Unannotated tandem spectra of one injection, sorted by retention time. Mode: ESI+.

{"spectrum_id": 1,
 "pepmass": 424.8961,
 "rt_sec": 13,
 "peakList": [[288.9217, 1.00], [220.9359, 0.81], [90.9770, 0.28], [96.9217, 0.22], [232.8945, 0.22], [226.9551, 0.21], [218.9211, 0.19], [381.0283, 0.14], [112.8956, 0.11], [158.9627, 0.11], [114.8943, 0.09], [296.8662, 0.09], [256.9308, 0.08], [98.9174, 0.08]]}

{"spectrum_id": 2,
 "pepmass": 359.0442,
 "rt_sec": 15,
 "peakList": [[359.0460, 1.00], [269.0486, 0.19], [301.0371, 0.11], [199.9929, 0.07], [255.0336, 0.05], [287.0591, 0.05], [315.0544, 0.04], [204.0251, 0.04], [257.0554, 0.03], [283.0336, 0.02], [271.0602, 0.02], [299.9763, 0.02], [253.0091, 0.01], [243.0295, 0.01]]}

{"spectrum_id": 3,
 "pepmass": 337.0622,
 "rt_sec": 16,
 "peakList": [[337.0623, 1.00], [204.0238, 0.13], [279.0567, 0.09], [132.0033, 0.07], [247.0680, 0.04], [203.0748, 0.04], [175.0435, 0.03], [221.0861, 0.02], [217.0552, 0.02], [146.0158, 0.02], [280.0601, 0.02], [221.0538, 0.02], [293.0687, 0.02], [190.0089, 0.02]]}

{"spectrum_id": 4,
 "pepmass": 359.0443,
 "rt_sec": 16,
 "peakList": [[359.0436, 1.00], [269.0489, 0.17], [301.0375, 0.10], [204.0230, 0.10], [257.0506, 0.06], [199.9913, 0.06], [315.0556, 0.05], [255.0367, 0.04], [287.0563, 0.04], [313.0458, 0.03], [302.0338, 0.02], [132.0003, 0.02], [160.0396, 0.02], [241.9994, 0.01]]}

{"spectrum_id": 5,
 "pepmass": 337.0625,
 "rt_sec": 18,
 "peakList": [[337.0623, 1.00], [279.0564, 0.10], [204.0260, 0.09], [233.0523, 0.05], [203.0775, 0.04], [247.0669, 0.03], [178.0093, 0.02], [132.0030, 0.02], [175.0452, 0.02], [138.0530, 0.02], [217.0526, 0.02], [221.0845, 0.02], [235.0647, 0.01], [146.0229, 0.01]]}

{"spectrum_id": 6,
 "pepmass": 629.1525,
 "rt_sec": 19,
 "peakList": [[337.0627, 1.00], [315.0811, 0.13], [338.0646, 0.12], [629.1529, 0.09], [339.0676, 0.03], [204.0233, 0.02], [316.0820, 0.01], [279.0563, 0.01]]}

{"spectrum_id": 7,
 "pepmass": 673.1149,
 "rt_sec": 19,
 "peakList": [[673.1188, 1.00], [315.0800, 0.97], [337.0614, 0.87], [381.0258, 0.47], [359.0497, 0.11], [382.0282, 0.07], [316.0815, 0.06], [279.0534, 0.05], [396.9954, 0.05], [331.0495, 0.05], [338.0653, 0.03], [204.0254, 0.03], [557.0402, 0.03], [160.0591, 0.03]]}

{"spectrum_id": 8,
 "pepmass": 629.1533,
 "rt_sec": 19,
 "peakList": [[337.0626, 1.00], [629.1537, 0.12], [338.0650, 0.11], [315.0810, 0.10], [339.0683, 0.04], [203.0795, 0.01], [204.0240, 0.01], [316.0853, 0.01], [293.1019, 0.01], [315.0491, 0.01]]}

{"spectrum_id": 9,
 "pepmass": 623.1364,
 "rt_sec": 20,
 "peakList": [[331.0494, 1.00], [623.1360, 0.38], [540.0067, 0.29], [349.0562, 0.15], [332.0547, 0.12], [287.0561, 0.12], [333.0507, 0.07], [558.0137, 0.06], [477.9856, 0.06], [393.9679, 0.04], [243.0663, 0.04], [288.0543, 0.04], [541.0090, 0.03], [291.9375, 0.03]]}

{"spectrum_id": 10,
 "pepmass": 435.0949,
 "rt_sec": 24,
 "peakList": [[331.0451, 1.00], [287.0549, 0.27], [349.0560, 0.24], [225.0528, 0.17], [332.0424, 0.14], [305.0685, 0.11], [269.0454, 0.10], [331.2329, 0.10], [155.0518, 0.09], [160.0267, 0.09], [243.0711, 0.09], [381.0312, 0.08], [350.0577, 0.08], [247.0760, 0.08]]}

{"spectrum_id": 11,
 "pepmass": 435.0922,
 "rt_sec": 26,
 "peakList": [[331.0462, 1.00], [337.0652, 0.28], [287.0567, 0.26], [349.0553, 0.20], [225.0558, 0.20], [315.0801, 0.15], [332.0577, 0.11], [288.0641, 0.09], [269.0482, 0.08], [251.0353, 0.08], [305.0558, 0.08], [176.0658, 0.08], [200.0757, 0.08], [215.9857, 0.07]]}

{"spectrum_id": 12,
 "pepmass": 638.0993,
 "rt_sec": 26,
 "peakList": [[293.0980, 1.00], [160.0626, 0.58], [315.0787, 0.20], [337.0581, 0.16], [349.0254, 0.13], [296.2092, 0.09], [292.8911, 0.09], [294.1027, 0.09], [403.0131, 0.08], [345.9729, 0.08], [133.1030, 0.07], [314.1613, 0.07], [347.0228, 0.07], [330.9461, 0.05]]}

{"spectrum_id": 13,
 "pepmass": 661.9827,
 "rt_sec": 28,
 "peakList": [[315.0838, 1.00], [622.0305, 0.42], [659.9793, 0.35], [479.0187, 0.28], [470.0323, 0.18], [528.0464, 0.13], [660.0275, 0.12], [375.0203, 0.12], [593.9661, 0.11], [465.9028, 0.10], [199.0713, 0.09], [337.0588, 0.09], [524.9381, 0.09], [614.0456, 0.09]]}

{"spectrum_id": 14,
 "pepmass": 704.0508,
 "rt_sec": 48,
 "peakList": [[644.0131, 1.00], [516.7169, 0.16], [539.9194, 0.11], [627.9923, 0.10], [208.9218, 0.08], [563.3418, 0.08], [260.9897, 0.07], [175.0304, 0.07], [646.0108, 0.06], [562.7578, 0.05], [465.9247, 0.05], [643.9454, 0.05], [645.0128, 0.05], [592.6478, 0.04]]}

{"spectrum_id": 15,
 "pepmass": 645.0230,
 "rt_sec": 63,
 "peakList": [[645.0181, 1.00], [434.9669, 0.33], [532.8220, 0.30], [538.8321, 0.25], [185.0449, 0.23]]}

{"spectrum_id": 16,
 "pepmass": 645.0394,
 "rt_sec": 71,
 "peakList": [[645.0406, 1.00], [642.9020, 0.46], [475.4969, 0.39], [568.9158, 0.36], [496.7896, 0.35], [526.7331, 0.34], [633.9031, 0.34], [482.9456, 0.24], [304.9137, 0.21]]}

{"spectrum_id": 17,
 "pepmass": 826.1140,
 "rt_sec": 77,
 "peakList": [[622.0319, 1.00], [205.0991, 0.24], [188.0739, 0.16], [624.0517, 0.14], [531.0759, 0.09], [621.7332, 0.07], [689.4557, 0.07], [704.9359, 0.07], [794.9013, 0.07], [694.7295, 0.06], [677.8735, 0.06], [740.7763, 0.05], [555.8989, 0.05], [747.0062, 0.05]]}

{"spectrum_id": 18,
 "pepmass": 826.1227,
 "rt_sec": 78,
 "peakList": [[622.0351, 1.00], [205.0964, 0.50], [623.0431, 0.13], [249.0611, 0.13], [729.4684, 0.09], [135.0092, 0.08], [188.0719, 0.08], [206.0938, 0.08], [118.0666, 0.08], [714.3270, 0.06], [117.0576, 0.06], [621.9318, 0.06], [350.9753, 0.06], [620.9838, 0.06]]}

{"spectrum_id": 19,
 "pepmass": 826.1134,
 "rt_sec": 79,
 "peakList": [[622.0316, 1.00], [188.0697, 0.19], [205.0958, 0.15], [227.0923, 0.08], [588.0261, 0.07], [623.0350, 0.07], [143.0524, 0.06], [649.8624, 0.06], [535.8585, 0.05], [558.0068, 0.05], [475.3877, 0.05], [540.9991, 0.04], [209.1141, 0.04], [249.0519, 0.04]]}

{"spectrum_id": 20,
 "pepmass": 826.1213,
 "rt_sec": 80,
 "peakList": [[622.0280, 1.00], [205.0958, 0.33], [188.0729, 0.20], [623.0245, 0.17], [747.4241, 0.09], [643.9971, 0.09], [147.0673, 0.07], [781.4547, 0.07], [249.0521, 0.06], [766.4142, 0.06], [622.0999, 0.06], [477.9680, 0.06], [540.9940, 0.06], [83.0215, 0.05]]}

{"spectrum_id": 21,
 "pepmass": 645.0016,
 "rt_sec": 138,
 "peakList": [[384.9089, 1.00], [551.1949, 0.89], [486.0251, 0.79], [271.9661, 0.64], [323.0597, 0.56], [543.7703, 0.54], [336.9453, 0.52], [308.9498, 0.51], [522.9893, 0.44], [393.9691, 0.33], [479.8362, 0.30]]}

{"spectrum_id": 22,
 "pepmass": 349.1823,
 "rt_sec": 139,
 "peakList": [[349.1859, 1.00], [90.9840, 0.10], [189.7913, 0.06], [277.9664, 0.06]]}

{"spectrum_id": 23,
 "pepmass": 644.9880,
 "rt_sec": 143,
 "peakList": [[610.6439, 1.00], [129.0992, 0.94], [443.8734, 0.94], [600.8208, 0.94], [465.1719, 0.91], [255.0478, 0.82], [330.2195, 0.79], [544.3030, 0.74], [608.9454, 0.74], [625.8815, 0.71], [634.6570, 0.62], [440.9195, 0.53]]}

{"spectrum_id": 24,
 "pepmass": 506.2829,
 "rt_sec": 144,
 "peakList": [[506.2807, 1.00], [159.0907, 0.29], [175.1206, 0.17], [129.1023, 0.17], [130.0672, 0.17], [488.3190, 0.11], [416.2325, 0.11], [459.2369, 0.10], [170.0564, 0.09], [216.1347, 0.08], [294.1661, 0.08], [288.2051, 0.08], [201.1273, 0.07], [160.0994, 0.07]]}

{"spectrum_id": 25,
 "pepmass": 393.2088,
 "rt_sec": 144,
 "peakList": [[393.2099, 1.00], [391.1840, 0.12], [124.0841, 0.09], [204.9469, 0.08], [328.1590, 0.07], [333.8956, 0.07], [327.0059, 0.07], [292.9707, 0.06], [303.9444, 0.06], [317.9698, 0.06], [346.8758, 0.06], [258.1315, 0.05], [344.9558, 0.05], [348.6664, 0.05]]}

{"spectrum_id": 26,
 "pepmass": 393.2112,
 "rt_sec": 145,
 "peakList": [[393.2122, 1.00], [333.1508, 0.06], [333.2145, 0.04], [290.9418, 0.04], [337.1088, 0.04], [131.0018, 0.03], [391.1934, 0.03], [268.9606, 0.02]]}

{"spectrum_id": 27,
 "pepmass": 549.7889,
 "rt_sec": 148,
 "peakList": [[549.7885, 1.00], [110.0708, 0.13], [324.1454, 0.11], [159.0913, 0.11], [296.1486, 0.10], [540.2081, 0.05], [316.1368, 0.04], [175.1211, 0.04], [488.2498, 0.03], [86.0830, 0.03], [199.0758, 0.03], [93.0440, 0.03], [183.0900, 0.03], [548.0815, 0.03]]}

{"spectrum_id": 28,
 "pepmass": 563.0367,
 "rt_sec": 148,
 "peakList": [[293.0146, 1.00], [295.0148, 0.18], [294.0162, 0.17], [519.5173, 0.11], [492.9547, 0.09], [448.9508, 0.06], [333.0045, 0.06], [344.9618, 0.06], [444.9055, 0.06], [298.8487, 0.06], [310.9836, 0.05], [314.9992, 0.05], [425.8350, 0.05], [535.0196, 0.04]]}

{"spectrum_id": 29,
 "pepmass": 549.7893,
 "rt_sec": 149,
 "peakList": [[549.7868, 1.00], [110.0716, 0.08], [468.3158, 0.05], [296.1435, 0.05], [325.1470, 0.04], [525.6125, 0.04], [536.6003, 0.04], [159.0919, 0.04], [242.0607, 0.04], [246.1032, 0.04], [456.2592, 0.04], [109.0464, 0.03], [488.3248, 0.03], [293.0243, 0.03]]}

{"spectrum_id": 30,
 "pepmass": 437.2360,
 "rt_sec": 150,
 "peakList": [[437.2401, 1.00], [220.1120, 0.12], [395.4730, 0.09], [135.0019, 0.08], [419.2388, 0.08], [167.0402, 0.08], [294.9886, 0.07], [435.3034, 0.06], [376.2362, 0.05], [421.2099, 0.05], [298.8337, 0.05], [159.0933, 0.05], [164.9195, 0.05], [394.2431, 0.05]]}

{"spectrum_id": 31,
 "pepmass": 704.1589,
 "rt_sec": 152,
 "peakList": [[644.0135, 1.00], [645.0115, 0.42], [665.6019, 0.15], [121.0322, 0.11], [293.1049, 0.11], [159.1109, 0.10], [564.9977, 0.10], [186.0889, 0.10], [126.0555, 0.09], [274.0927, 0.09], [701.3191, 0.09], [183.1114, 0.09], [292.0999, 0.07], [204.0843, 0.07]]}

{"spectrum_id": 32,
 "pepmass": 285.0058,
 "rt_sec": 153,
 "peakList": [[267.9776, 1.00], [225.9669, 0.56], [266.9883, 0.19], [265.1848, 0.13], [225.0624, 0.12], [226.7853, 0.11], [268.9991, 0.11], [156.9468, 0.10], [207.9743, 0.10], [262.9854, 0.10], [214.9323, 0.10], [131.0732, 0.09], [223.9773, 0.09], [285.0095, 0.09]]}

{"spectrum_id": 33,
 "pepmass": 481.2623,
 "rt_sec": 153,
 "peakList": [[481.2645, 1.00], [86.0968, 0.16], [405.8350, 0.11], [411.0018, 0.09], [308.9208, 0.08], [365.0785, 0.08], [417.8822, 0.08], [230.9697, 0.07], [366.9114, 0.07], [246.8983, 0.06], [136.0655, 0.06], [197.0427, 0.06], [292.0617, 0.06], [322.8929, 0.06]]}

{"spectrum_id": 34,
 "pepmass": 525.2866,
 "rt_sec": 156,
 "peakList": [[525.2869, 1.00], [273.0613, 0.12], [417.2032, 0.10], [316.0881, 0.09], [430.8070, 0.09], [457.9660, 0.09], [382.1654, 0.09], [392.8832, 0.08], [488.3270, 0.08], [196.0611, 0.07], [276.8174, 0.07], [452.9834, 0.06], [334.1065, 0.06], [402.0056, 0.05]]}

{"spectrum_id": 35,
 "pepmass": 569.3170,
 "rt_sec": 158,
 "peakList": [[569.3144, 1.00], [443.6971, 0.12], [541.4281, 0.12], [173.1298, 0.11], [299.0332, 0.10], [314.8497, 0.09], [464.7753, 0.09], [386.9280, 0.09], [175.0913, 0.08], [534.9767, 0.08], [516.2448, 0.07], [471.0073, 0.07], [394.1981, 0.07], [416.9272, 0.06]]}

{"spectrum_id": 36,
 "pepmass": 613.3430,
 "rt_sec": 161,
 "peakList": [[613.3445, 1.00], [133.0859, 0.12], [535.9770, 0.11], [464.4584, 0.11], [491.5515, 0.10], [503.1767, 0.09], [529.8759, 0.09], [366.9781, 0.08], [449.1598, 0.08], [314.9608, 0.05]]}

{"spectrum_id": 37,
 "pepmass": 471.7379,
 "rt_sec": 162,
 "peakList": [[245.1884, 1.00], [212.0379, 0.84], [324.1486, 0.78], [132.1067, 0.73], [159.0995, 0.60], [317.0178, 0.47], [251.1257, 0.42], [290.9102, 0.42], [296.1686, 0.41], [470.0920, 0.41], [210.1467, 0.40], [283.0673, 0.40], [86.0987, 0.38], [349.6539, 0.37]]}

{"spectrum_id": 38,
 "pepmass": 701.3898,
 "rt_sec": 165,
 "peakList": [[644.0112, 1.00], [645.0104, 0.19], [80.9491, 0.15], [701.3963, 0.13], [559.9465, 0.12], [90.9768, 0.10], [621.1920, 0.10], [482.8321, 0.09], [309.1676, 0.09], [543.8701, 0.08], [638.9542, 0.08], [511.9920, 0.08], [698.3597, 0.08], [107.9657, 0.07]]}

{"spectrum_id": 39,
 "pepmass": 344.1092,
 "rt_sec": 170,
 "peakList": [[344.1088, 1.00], [296.1021, 0.13], [334.9263, 0.11], [329.0846, 0.10], [331.0842, 0.10], [287.1591, 0.08], [137.0577, 0.08], [138.0903, 0.07], [314.0632, 0.07], [168.1012, 0.07], [198.0500, 0.06], [281.8550, 0.06], [240.0653, 0.05], [239.1010, 0.05]]}

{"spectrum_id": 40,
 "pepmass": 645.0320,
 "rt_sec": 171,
 "peakList": [[238.1177, 1.00], [528.0720, 0.80], [143.0566, 0.76], [452.2685, 0.72], [124.0330, 0.66], [514.4464, 0.62], [332.8719, 0.56], [415.9970, 0.56], [288.9204, 0.52], [431.1328, 0.52], [535.4287, 0.52], [368.8217, 0.48], [438.9529, 0.48], [350.8115, 0.42]]}

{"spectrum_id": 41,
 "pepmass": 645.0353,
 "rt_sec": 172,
 "peakList": [[401.9334, 1.00], [549.8685, 0.83], [606.1398, 0.74], [641.9705, 0.67], [306.8271, 0.61], [642.7675, 0.61], [643.3139, 0.52], [526.9072, 0.46], [530.8649, 0.46], [583.9249, 0.46]]}

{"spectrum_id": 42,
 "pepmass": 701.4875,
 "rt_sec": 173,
 "peakList": [[644.0130, 1.00], [701.4940, 0.45], [643.9446, 0.09], [535.3724, 0.09], [541.0234, 0.09], [550.7810, 0.08], [504.9899, 0.07], [311.0248, 0.06], [366.0647, 0.06], [576.7416, 0.06], [326.8797, 0.06], [603.9382, 0.06], [201.1271, 0.06], [412.8454, 0.06]]}

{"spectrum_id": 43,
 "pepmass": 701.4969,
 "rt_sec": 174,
 "peakList": [[644.0111, 1.00], [701.4885, 0.31], [86.0956, 0.17], [512.8823, 0.15], [564.2711, 0.14], [586.7999, 0.12], [474.1711, 0.11], [243.2114, 0.11], [471.0252, 0.11], [482.8654, 0.11], [216.9214, 0.10], [553.7943, 0.10], [508.8046, 0.10], [255.0686, 0.09]]}

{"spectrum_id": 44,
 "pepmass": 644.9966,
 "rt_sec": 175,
 "peakList": [[239.0980, 1.00], [430.4373, 0.87], [644.9965, 0.81], [427.1812, 0.79], [546.0614, 0.68], [507.1145, 0.66], [619.2438, 0.66], [284.2402, 0.62], [466.3294, 0.60], [558.9278, 0.60], [482.8553, 0.57], [515.5656, 0.55], [442.9394, 0.53], [334.8884, 0.51]]}

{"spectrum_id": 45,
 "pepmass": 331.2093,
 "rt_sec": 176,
 "peakList": [[331.2088, 1.00], [191.0795, 0.15], [329.1931, 0.13], [301.1168, 0.11], [182.0573, 0.09], [271.2146, 0.09], [140.0667, 0.09], [151.1001, 0.09], [249.1559, 0.08], [195.0326, 0.07], [231.1155, 0.07], [173.0799, 0.07], [210.1230, 0.07], [224.1243, 0.07]]}

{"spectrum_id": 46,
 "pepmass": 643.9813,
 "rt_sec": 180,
 "peakList": [[271.1115, 1.00], [418.8997, 0.93], [574.5432, 0.93], [456.8354, 0.79], [578.1290, 0.79], [469.8301, 0.77], [511.8639, 0.77], [485.2886, 0.72], [438.7878, 0.67], [520.9212, 0.67], [466.1968, 0.65], [585.2239, 0.65], [204.0550, 0.63], [623.0959, 0.58]]}

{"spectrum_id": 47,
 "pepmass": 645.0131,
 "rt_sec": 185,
 "peakList": [[586.2546, 1.00], [319.0000, 0.59], [561.9575, 0.53], [330.1465, 0.51], [529.0579, 0.42], [166.0848, 0.41], [420.9229, 0.41], [616.2463, 0.41], [152.0723, 0.38], [444.8187, 0.38], [525.9046, 0.38], [610.2906, 0.37], [555.1223, 0.36], [312.8168, 0.34]]}

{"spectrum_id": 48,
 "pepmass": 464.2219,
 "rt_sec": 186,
 "peakList": [[464.2207, 1.00], [297.1292, 0.31], [447.2426, 0.26], [271.1028, 0.15], [175.9952, 0.13], [269.1349, 0.12], [288.1664, 0.11], [384.9673, 0.11], [246.0410, 0.10], [375.1264, 0.10], [427.8435, 0.10], [262.0794, 0.10], [391.1913, 0.09], [420.7766, 0.09]]}

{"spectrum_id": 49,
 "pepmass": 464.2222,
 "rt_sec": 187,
 "peakList": [[464.2175, 1.00], [288.1600, 0.40], [178.0875, 0.15], [404.1996, 0.15], [297.1245, 0.13], [447.2295, 0.12], [459.1425, 0.12], [354.0286, 0.12], [271.2107, 0.11], [444.9627, 0.11], [397.0216, 0.10], [231.9205, 0.10], [412.2902, 0.09], [185.1322, 0.09]]}

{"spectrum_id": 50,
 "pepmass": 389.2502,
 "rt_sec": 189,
 "peakList": [[389.2507, 1.00], [242.0497, 0.67], [149.0708, 0.30], [195.0888, 0.25], [180.0688, 0.16], [179.0320, 0.15], [372.1067, 0.13], [212.1060, 0.11], [224.9492, 0.09], [254.1012, 0.08], [306.9277, 0.08], [327.1178, 0.08], [285.0919, 0.08], [325.0396, 0.07]]}

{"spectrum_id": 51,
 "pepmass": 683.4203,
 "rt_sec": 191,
 "peakList": [[683.4183, 1.00], [554.8261, 0.16], [578.8968, 0.15], [388.9939, 0.15], [429.1582, 0.14], [292.1072, 0.11], [666.3076, 0.11], [299.0483, 0.10], [338.9006, 0.10], [341.9353, 0.10], [408.8998, 0.10], [425.0649, 0.10], [665.8041, 0.09], [260.9098, 0.08]]}

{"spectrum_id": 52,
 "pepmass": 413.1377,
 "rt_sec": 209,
 "peakList": [[142.9396, 1.00], [144.9320, 0.24], [411.2462, 0.22], [197.1344, 0.12], [373.1500, 0.12], [80.9451, 0.11], [81.0682, 0.11], [201.1660, 0.11], [234.9848, 0.10], [320.2571, 0.10], [413.1343, 0.10], [267.0740, 0.10], [368.9258, 0.10], [332.9358, 0.09]]}

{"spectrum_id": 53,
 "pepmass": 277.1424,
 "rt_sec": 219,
 "peakList": [[277.1429, 1.00], [275.2762, 0.20], [205.9432, 0.10], [194.9366, 0.06], [169.1316, 0.05], [248.9042, 0.05], [273.9851, 0.05], [163.9810, 0.05], [95.0722, 0.04], [166.8144, 0.03], [229.9976, 0.03]]}

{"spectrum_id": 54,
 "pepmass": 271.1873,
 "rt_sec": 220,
 "peakList": [[271.1881, 1.00], [88.0761, 0.21], [255.1585, 0.11], [139.0730, 0.09], [123.1180, 0.09], [256.2607, 0.08], [255.2453, 0.07], [135.0122, 0.07], [82.9453, 0.06], [173.9963, 0.05]]}

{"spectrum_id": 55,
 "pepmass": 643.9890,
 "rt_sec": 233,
 "peakList": [[299.1404, 1.00], [268.2262, 0.68], [530.7111, 0.65], [611.2144, 0.52], [371.9605, 0.49], [555.6951, 0.46], [608.3744, 0.46], [487.7531, 0.45], [530.8812, 0.43], [607.8737, 0.42], [565.9554, 0.41], [596.7121, 0.41], [284.1442, 0.39], [431.7957, 0.39]]}

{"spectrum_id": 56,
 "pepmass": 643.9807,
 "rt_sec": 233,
 "peakList": [[532.9971, 1.00], [502.2348, 0.72], [606.4531, 0.68], [581.2396, 0.65], [457.0660, 0.56], [482.6556, 0.51], [544.9145, 0.51], [595.0085, 0.48], [300.1277, 0.47], [572.8964, 0.45], [547.6994, 0.44], [588.9754, 0.43], [452.8227, 0.41], [486.7897, 0.41]]}

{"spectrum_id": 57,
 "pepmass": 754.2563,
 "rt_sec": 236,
 "peakList": [[299.1400, 1.00], [584.2670, 0.71], [286.1286, 0.57], [468.1241, 0.51], [585.2656, 0.43], [450.1186, 0.37], [586.2770, 0.20], [161.0130, 0.16], [301.1453, 0.16], [561.2703, 0.15], [730.8208, 0.15], [736.2419, 0.14], [441.1399, 0.14], [440.0964, 0.12]]}

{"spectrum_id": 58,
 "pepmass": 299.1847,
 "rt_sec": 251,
 "peakList": [[299.1828, 1.00], [215.8907, 0.20], [133.9859, 0.13], [218.8831, 0.10], [222.0374, 0.07], [239.9280, 0.07], [239.2395, 0.07], [205.0085, 0.06], [255.9123, 0.06], [253.8532, 0.06], [176.8528, 0.05]]}

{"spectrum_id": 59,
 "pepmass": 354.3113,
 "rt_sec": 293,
 "peakList": [[331.3045, 1.00], [313.2922, 0.65], [332.3076, 0.25], [349.3223, 0.25], [145.1085, 0.18], [308.0885, 0.16], [230.1506, 0.16], [325.1507, 0.16], [284.1416, 0.15], [107.0493, 0.15], [75.0259, 0.13], [77.0042, 0.13], [147.0838, 0.13], [143.0052, 0.13]]}

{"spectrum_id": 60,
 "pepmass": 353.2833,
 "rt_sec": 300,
 "peakList": [[331.3056, 1.00], [117.0737, 0.39], [332.3114, 0.20], [127.0960, 0.13], [77.0062, 0.13], [129.0737, 0.12], [123.1148, 0.11], [295.2786, 0.11], [99.0631, 0.11], [89.0447, 0.10], [331.2550, 0.10], [313.3033, 0.10], [337.2699, 0.09], [121.0610, 0.09]]}

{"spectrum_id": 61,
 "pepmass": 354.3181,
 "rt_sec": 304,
 "peakList": [[331.3034, 1.00], [313.2932, 0.49], [332.3103, 0.41], [354.3222, 0.39], [131.0908, 0.16], [295.2821, 0.16], [77.0053, 0.16], [335.2981, 0.13], [113.0793, 0.12], [349.3190, 0.10], [95.0165, 0.09], [135.0854, 0.08], [314.2016, 0.08], [338.3415, 0.08]]}

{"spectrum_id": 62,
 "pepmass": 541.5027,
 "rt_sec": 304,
 "peakList": [[541.5008, 1.00], [289.2412, 0.11], [407.3135, 0.10], [524.4955, 0.10], [267.1512, 0.08], [297.2599, 0.08], [486.1243, 0.08], [117.0382, 0.07], [472.4302, 0.07], [477.3268, 0.07], [486.7237, 0.07], [485.1136, 0.07], [494.7304, 0.07], [425.3254, 0.06]]}

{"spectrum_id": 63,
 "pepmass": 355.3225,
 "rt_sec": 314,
 "peakList": [[331.3023, 1.00], [313.2912, 0.24], [332.3040, 0.21], [147.0809, 0.17], [131.0883, 0.16], [353.2728, 0.16], [97.0995, 0.13], [158.9597, 0.12], [111.1198, 0.12], [101.0418, 0.11], [99.0633, 0.10], [129.0758, 0.10], [261.2256, 0.10], [321.2491, 0.10]]}

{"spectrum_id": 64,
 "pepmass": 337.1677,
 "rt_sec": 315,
 "peakList": [[337.1684, 1.00], [189.0052, 0.35], [335.1538, 0.25], [239.0576, 0.22], [239.0347, 0.18], [187.0088, 0.14], [203.0222, 0.13], [199.0324, 0.13], [225.0474, 0.12], [184.9866, 0.12], [185.0103, 0.11], [211.0262, 0.10], [253.0763, 0.10], [215.0257, 0.09]]}

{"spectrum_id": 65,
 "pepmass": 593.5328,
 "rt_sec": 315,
 "peakList": [[593.5381, 1.00], [575.5153, 0.40], [577.5269, 0.19], [576.5219, 0.13], [247.2458, 0.11], [282.2074, 0.09], [402.9933, 0.09], [591.4270, 0.09], [279.1619, 0.08], [355.2996, 0.08], [121.0113, 0.08], [449.1732, 0.08], [265.1783, 0.07], [190.1677, 0.07]]}

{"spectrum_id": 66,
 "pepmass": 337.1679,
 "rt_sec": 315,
 "peakList": [[337.1666, 1.00], [335.1475, 0.17], [253.0750, 0.13], [225.0426, 0.12], [213.0220, 0.12], [189.0063, 0.12], [239.0546, 0.10], [217.0377, 0.10], [170.9948, 0.10], [203.0190, 0.10], [211.0335, 0.09], [185.0066, 0.08], [184.9898, 0.08], [149.0098, 0.08]]}

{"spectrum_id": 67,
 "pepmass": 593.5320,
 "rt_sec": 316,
 "peakList": [[593.5353, 1.00], [417.2034, 0.14], [207.1039, 0.11], [240.0676, 0.11], [255.0706, 0.11], [149.1356, 0.11], [575.7011, 0.10], [306.2483, 0.10], [575.5204, 0.10], [543.2715, 0.09], [307.2283, 0.09], [509.0714, 0.09], [203.1794, 0.08], [555.4479, 0.08]]}

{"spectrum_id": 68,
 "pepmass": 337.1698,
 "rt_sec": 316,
 "peakList": [[337.1686, 1.00], [239.0573, 0.35], [335.1655, 0.32], [225.0378, 0.23], [200.9991, 0.20], [197.0436, 0.19], [241.0795, 0.14], [245.0588, 0.14], [148.8494, 0.11], [199.0026, 0.11], [220.0780, 0.11], [243.0488, 0.11], [211.9652, 0.11], [247.0977, 0.11]]}

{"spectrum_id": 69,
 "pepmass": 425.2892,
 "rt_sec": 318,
 "peakList": [[425.2886, 1.00], [380.7791, 0.17], [127.1267, 0.15], [176.9866, 0.13], [380.1906, 0.13], [423.3525, 0.12], [172.0669, 0.10], [224.8682, 0.10], [328.8177, 0.10], [311.2911, 0.09], [384.2042, 0.08], [387.3181, 0.08], [355.1704, 0.07], [423.3889, 0.07]]}

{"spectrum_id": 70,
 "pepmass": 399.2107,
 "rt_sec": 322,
 "peakList": [[399.2107, 1.00], [351.8532, 0.14], [397.1463, 0.13], [217.2044, 0.11], [335.8467, 0.10], [351.8306, 0.10], [82.9455, 0.10], [90.9767, 0.10], [142.9390, 0.09], [242.8465, 0.09], [366.7386, 0.09], [345.8056, 0.09], [191.9019, 0.09], [287.1481, 0.09]]}

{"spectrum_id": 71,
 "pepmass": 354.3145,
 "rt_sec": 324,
 "peakList": [[331.3040, 1.00], [313.2919, 0.34], [314.2949, 0.34], [295.2810, 0.29], [77.0046, 0.24], [113.0814, 0.16], [81.0725, 0.13], [349.3069, 0.13], [147.0894, 0.12], [181.1210, 0.09], [296.2943, 0.09], [333.3085, 0.09], [334.1945, 0.09], [121.0715, 0.08]]}

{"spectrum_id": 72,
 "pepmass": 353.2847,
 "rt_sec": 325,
 "peakList": [[331.3013, 1.00], [313.2927, 0.45], [349.3202, 0.26], [113.0808, 0.25], [141.0239, 0.22], [349.1979, 0.19], [155.0358, 0.15], [265.1472, 0.15], [85.0480, 0.14], [311.2768, 0.14], [174.9927, 0.13], [351.2300, 0.13], [331.1751, 0.13], [127.0955, 0.13]]}

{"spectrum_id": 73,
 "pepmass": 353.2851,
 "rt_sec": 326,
 "peakList": [[353.2849, 1.00], [331.3055, 0.22], [313.2988, 0.09], [349.1931, 0.06], [349.3187, 0.04], [147.0829, 0.04], [213.0451, 0.04], [313.1676, 0.04], [184.9898, 0.04], [331.1778, 0.03], [306.8389, 0.03], [350.1947, 0.03], [170.9973, 0.03], [319.3032, 0.03]]}

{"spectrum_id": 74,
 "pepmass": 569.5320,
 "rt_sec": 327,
 "peakList": [[569.5330, 1.00], [566.5690, 0.04], [551.5176, 0.03], [552.5303, 0.02], [295.2963, 0.02], [567.3895, 0.02], [317.2502, 0.02], [125.1383, 0.02], [310.3145, 0.02], [270.8860, 0.02], [567.4788, 0.01], [173.1364, 0.01], [235.2002, 0.01], [311.2942, 0.01]]}

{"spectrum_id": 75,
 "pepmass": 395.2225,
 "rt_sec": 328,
 "peakList": [[331.1792, 1.00], [349.1895, 0.90], [367.1976, 0.77], [372.2039, 0.51], [170.9950, 0.38], [313.1702, 0.37], [351.1814, 0.31], [185.0097, 0.27], [184.9870, 0.27], [200.9969, 0.24], [314.1720, 0.22], [333.1724, 0.22], [199.0227, 0.19], [199.0034, 0.18]]}

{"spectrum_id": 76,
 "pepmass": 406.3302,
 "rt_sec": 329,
 "peakList": [[406.3249, 1.00], [360.3293, 0.36], [361.3289, 0.17], [302.0219, 0.09], [388.8254, 0.07], [349.9903, 0.07], [173.1403, 0.07], [386.3363, 0.07], [320.2272, 0.06], [252.8742, 0.06], [279.2182, 0.06], [369.2162, 0.06], [277.1360, 0.06], [404.2977, 0.05]]}

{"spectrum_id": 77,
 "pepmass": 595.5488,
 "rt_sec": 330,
 "peakList": [[595.5474, 1.00], [577.5443, 0.21], [330.1432, 0.15], [235.0961, 0.14], [297.0786, 0.12], [593.4617, 0.10], [236.1745, 0.10], [458.6755, 0.09], [534.0632, 0.09], [232.0560, 0.09], [153.1599, 0.09], [229.1618, 0.09], [342.7791, 0.08], [389.1890, 0.08]]}

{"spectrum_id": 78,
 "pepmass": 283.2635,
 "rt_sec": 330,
 "peakList": [[83.0860, 1.00], [111.0779, 0.91], [84.0917, 0.70], [265.2588, 0.61], [153.1274, 0.59], [125.0978, 0.57], [258.9109, 0.54], [185.9589, 0.50], [233.9033, 0.46], [243.8829, 0.46], [202.8649, 0.45], [163.1476, 0.36], [242.9510, 0.36], [186.9854, 0.32]]}

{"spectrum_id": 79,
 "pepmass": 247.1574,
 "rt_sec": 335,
 "peakList": [[124.0875, 1.00], [203.1460, 0.10], [163.9918, 0.09], [215.0886, 0.09], [221.1617, 0.09], [206.1407, 0.09], [81.0723, 0.09], [107.9685, 0.09], [135.9705, 0.09], [242.8625, 0.09], [125.0743, 0.08], [241.8754, 0.08], [235.8921, 0.07], [150.9546, 0.06]]}

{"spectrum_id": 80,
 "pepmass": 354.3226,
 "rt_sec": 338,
 "peakList": [[331.3039, 1.00], [354.3245, 0.63], [313.2901, 0.46], [131.0947, 0.24], [77.0049, 0.23], [99.0628, 0.22], [113.0800, 0.22], [101.0433, 0.16], [89.0468, 0.15], [149.1040, 0.15], [109.0266, 0.13], [340.2544, 0.13], [230.1373, 0.12], [289.0331, 0.11]]}

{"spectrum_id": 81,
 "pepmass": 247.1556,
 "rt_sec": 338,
 "peakList": [[124.0875, 1.00], [212.1433, 0.20], [189.1113, 0.12], [189.9993, 0.09], [221.1484, 0.09], [185.1243, 0.09], [217.8863, 0.08], [203.1331, 0.07], [133.9511, 0.07], [186.9795, 0.07], [165.1099, 0.07], [190.1168, 0.07], [206.1382, 0.06], [125.0882, 0.05]]}

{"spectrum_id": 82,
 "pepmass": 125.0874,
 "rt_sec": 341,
 "peakList": [[125.0898, 1.00], [89.8966, 0.75], [115.9660, 0.44], [83.0602, 0.39]]}

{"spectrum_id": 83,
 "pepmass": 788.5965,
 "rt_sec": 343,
 "peakList": [[184.0742, 1.00], [185.0746, 0.20], [786.6027, 0.08], [617.5056, 0.07], [581.3571, 0.06], [543.5872, 0.06], [186.0749, 0.05], [624.8130, 0.05], [669.1466, 0.05], [227.1017, 0.05], [346.0062, 0.05], [386.7672, 0.04], [626.4296, 0.04], [693.0460, 0.04]]}

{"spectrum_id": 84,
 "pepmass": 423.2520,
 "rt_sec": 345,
 "peakList": [[395.2373, 1.00], [377.2216, 0.63], [359.2094, 0.56], [382.2325, 0.50], [400.2359, 0.34], [341.1999, 0.32], [343.2005, 0.31], [191.0206, 0.27], [379.2066, 0.24], [176.9879, 0.23], [377.2628, 0.22], [297.1034, 0.19], [273.1106, 0.18], [301.1348, 0.17]]}

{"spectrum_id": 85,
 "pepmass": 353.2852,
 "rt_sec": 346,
 "peakList": [[353.2835, 1.00], [331.3033, 0.11], [325.1098, 0.07], [313.2969, 0.06], [351.1774, 0.05], [243.0890, 0.05], [241.0633, 0.04], [111.0678, 0.04], [248.1846, 0.04], [228.0362, 0.04], [351.2077, 0.04], [351.3636, 0.04], [117.0742, 0.04], [351.1044, 0.04]]}

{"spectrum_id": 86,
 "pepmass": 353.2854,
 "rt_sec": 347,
 "peakList": [[353.2827, 1.00], [331.2966, 0.18], [325.1144, 0.08], [313.2924, 0.08], [278.2134, 0.08], [268.9994, 0.07], [170.9971, 0.07], [271.0631, 0.07], [99.0616, 0.06], [305.2470, 0.06], [249.1769, 0.06], [192.0188, 0.06], [139.1478, 0.05], [209.1447, 0.05]]}

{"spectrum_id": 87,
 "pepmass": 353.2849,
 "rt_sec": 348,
 "peakList": [[295.2825, 1.00], [351.2564, 0.43], [267.1808, 0.42], [351.1758, 0.42], [121.0664, 0.40], [167.1823, 0.40], [313.3090, 0.39], [91.0600, 0.37], [129.0749, 0.37], [257.2314, 0.37], [197.1872, 0.36], [331.2889, 0.36], [95.0069, 0.33], [113.0764, 0.31]]}

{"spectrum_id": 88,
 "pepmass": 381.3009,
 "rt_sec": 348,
 "peakList": [[381.2995, 1.00], [251.1249, 0.10], [153.0246, 0.09], [338.3436, 0.08], [376.0215, 0.08], [378.2128, 0.08], [301.2409, 0.08], [339.1837, 0.08], [345.0311, 0.08], [189.0046, 0.07], [333.1983, 0.07], [379.2090, 0.07], [379.3229, 0.07], [145.1235, 0.06]]}

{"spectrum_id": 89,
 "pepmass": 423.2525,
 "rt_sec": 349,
 "peakList": [[341.1980, 1.00], [377.2236, 0.66], [397.2348, 0.66], [400.2329, 0.65], [395.2253, 0.63], [379.2174, 0.58], [359.2122, 0.53], [170.9970, 0.51], [382.2293, 0.36], [343.1947, 0.34], [402.2238, 0.32], [361.2069, 0.31], [360.2126, 0.24], [189.0079, 0.22]]}

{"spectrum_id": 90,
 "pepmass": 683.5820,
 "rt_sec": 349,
 "peakList": [[353.2861, 1.00], [354.2897, 0.25], [641.1903, 0.17], [642.1871, 0.14], [355.2806, 0.11], [645.1972, 0.05], [643.1719, 0.05], [644.1866, 0.04], [331.0863, 0.04], [353.2016, 0.03], [116.0797, 0.03], [381.3051, 0.03], [339.9260, 0.03], [394.3047, 0.03]]}

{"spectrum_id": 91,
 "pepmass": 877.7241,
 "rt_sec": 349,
 "peakList": [[877.7260, 1.00], [599.4968, 0.13], [790.0734, 0.13], [597.4739, 0.11], [184.0704, 0.11], [109.0649, 0.10], [874.5068, 0.09], [733.3647, 0.09], [875.4129, 0.09], [283.0152, 0.09], [384.7209, 0.09], [184.8917, 0.09], [303.2209, 0.08], [812.4503, 0.08]]}

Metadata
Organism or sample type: Homo sapiens
Mass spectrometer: maXis
Preparation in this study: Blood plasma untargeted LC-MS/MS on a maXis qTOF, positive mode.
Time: 300 min after dosing
Material: blood plasma
Method: LC-MS/MS positive mode maXis
Treatment: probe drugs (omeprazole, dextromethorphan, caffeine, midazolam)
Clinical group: after antibiotics
Dataset: INN - Drug Metabolism Blood
Keywords: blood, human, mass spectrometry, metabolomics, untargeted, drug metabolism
